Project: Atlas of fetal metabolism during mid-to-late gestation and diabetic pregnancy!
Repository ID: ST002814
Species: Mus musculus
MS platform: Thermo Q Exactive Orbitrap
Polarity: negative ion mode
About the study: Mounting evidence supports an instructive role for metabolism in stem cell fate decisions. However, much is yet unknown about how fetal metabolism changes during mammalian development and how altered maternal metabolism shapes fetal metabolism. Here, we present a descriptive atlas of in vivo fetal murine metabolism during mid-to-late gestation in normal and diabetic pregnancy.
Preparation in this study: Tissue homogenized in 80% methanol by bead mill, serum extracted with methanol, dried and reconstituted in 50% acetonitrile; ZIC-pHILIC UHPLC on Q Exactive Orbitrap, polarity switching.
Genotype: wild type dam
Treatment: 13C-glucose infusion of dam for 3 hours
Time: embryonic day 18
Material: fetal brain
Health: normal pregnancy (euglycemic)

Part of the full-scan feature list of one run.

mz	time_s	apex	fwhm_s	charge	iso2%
157.0105	388	1.9e4	25	-	-
188.9384	388	1.8e4	13	-	-
166.9562	388	1.5e4	13	-	-
181.0620	388	1.4e4	44	-	-
152.9793	388	1.4e4	13	-	-
254.2483	388	1.2e4	19	-	-
267.0247	391	7.5e4	16	-	-
335.0491	391	5.3e4	13	-	-
357.0317	391	3.8e4	16	-	-
238.0497	391	3.4e4	32	-	-
377.0580	391	3.3e4	19	-	-
178.0709	391	3.3e4	22	-	-
456.1301	391	3.0e4	16	-	-
74.9924	391	2.3e4	120	-	-
184.9534	391	2.1e4	38	-	-
284.1247	391	2.0e4	19	-	-
114.9567	391	1.5e4	19	-	-
140.9642	391	1.4e4	19	-	-
307.0665	395	1.6e5	29	-	-
359.0474	395	1.0e5	22	-	-
257.0773	395	1.0e5	19	-	-
227.1027	395	5.3e4	88	-	-
125.0343	395	4.0e4	22	-	-
282.1189	395	3.9e4	35	-	-
403.5546	395	2.2e4	16	-	-
378.0962	395	2.1e4	13	-	-
252.0542	395	1.8e4	13	-	-
258.9817	398	1.9e5	19	1	96
140.9179	398	1.0e5	19	-	-
252.9348	398	9.4e4	29	-	-
142.9159	398	9.4e4	22	-	-
254.9326	398	8.5e4	29	-	-
205.0367	398	4.7e4	13	-	-
224.0120	398	4.6e4	13	-	-
411.0816	398	4.4e4	16	-	-
185.0264	398	4.1e4	26	-	-
95.0036	398	3.2e4	133	-	-
808.1175	398	2.8e4	13	-	-
330.8607	398	2.7e4	13	-	-
265.0019	398	2.2e4	13	-	-
449.1035	398	2.1e4	13	-	-
254.8814	401	1.8e5	22	-	-
320.0914	401	1.8e5	22	-	-
252.8834	401	1.7e5	22	-	-
269.9615	401	1.2e5	22	-	-
271.9594	401	1.1e5	29	-	-
226.9560	401	8.0e4	41	-	-
330.9182	401	6.9e4	16	-	-
268.9298	401	5.9e4	19	-	-
303.0013	401	5.7e4	16	-	-
239.1142	401	5.0e4	19	-	-
290.9539	401	3.4e4	13	-	-
288.9561	401	3.4e4	13	-	-
339.0011	401	3.2e4	13	-	-
337.0037	401	3.0e4	13	-	-
332.8587	401	2.8e4	13	-	-
358.1249	401	2.6e4	19	-	-
292.0039	401	2.2e4	13	-	-
260.9974	404	2.1e5	19	-	-
262.9953	404	2.0e5	19	-	-
92.9266	404	1.5e5	19	-	-
293.0541	404	1.3e5	19	-	-
226.9036	404	8.9e4	16	-	-
312.9077	404	6.8e4	19	-	-
304.0152	404	6.1e4	19	-	-
357.0666	404	5.9e4	41	-	-
174.0396	404	4.6e4	47	-	-
327.0857	404	4.3e4	22	-	-
170.8321	404	4.0e4	19	-	-
134.8637	404	3.9e4	35	-	-
314.9045	404	3.6e4	16	-	-
325.0938	404	3.0e4	19	-	-
246.0977	404	2.8e4	16	-	-
74.9605	404	2.8e4	16	-	-
248.9776	404	2.7e4	13	-	-
190.0499	404	2.7e4	22	-	-
267.0176	404	2.7e4	13	-	-
184.0808	404	2.3e4	13	-	-
223.0676	407	1.9e5	19	-	-
348.0865	407	1.4e5	19	-	-
94.9237	407	1.2e5	19	-	-
238.9600	407	1.2e5	16	-	-
236.9621	407	1.1e5	16	-	-
305.0442	407	1.0e5	41	-	-
227.0345	407	1.0e5	38	-	-
285.0449	407	9.8e4	19	-	-
187.0907	407	8.9e4	26	-	-
182.9381	407	7.8e4	47	-	-
196.0638	407	7.0e4	19	-	-
96.9787	407	6.8e4	22	-	-
290.9902	407	6.5e4	16	-	-
132.8665	407	6.4e4	35	-	-
226.9863	407	6.2e4	28	-	-
288.9922	407	6.0e4	19	-	-
220.0573	407	5.5e4	19	-	-
363.0217	407	5.4e4	19	-	-
572.0786	407	5.0e4	19	-	-
306.0121	407	4.8e4	16	-	-
381.0836	407	4.3e4	19	-	-
371.1356	407	4.3e4	16	-	-
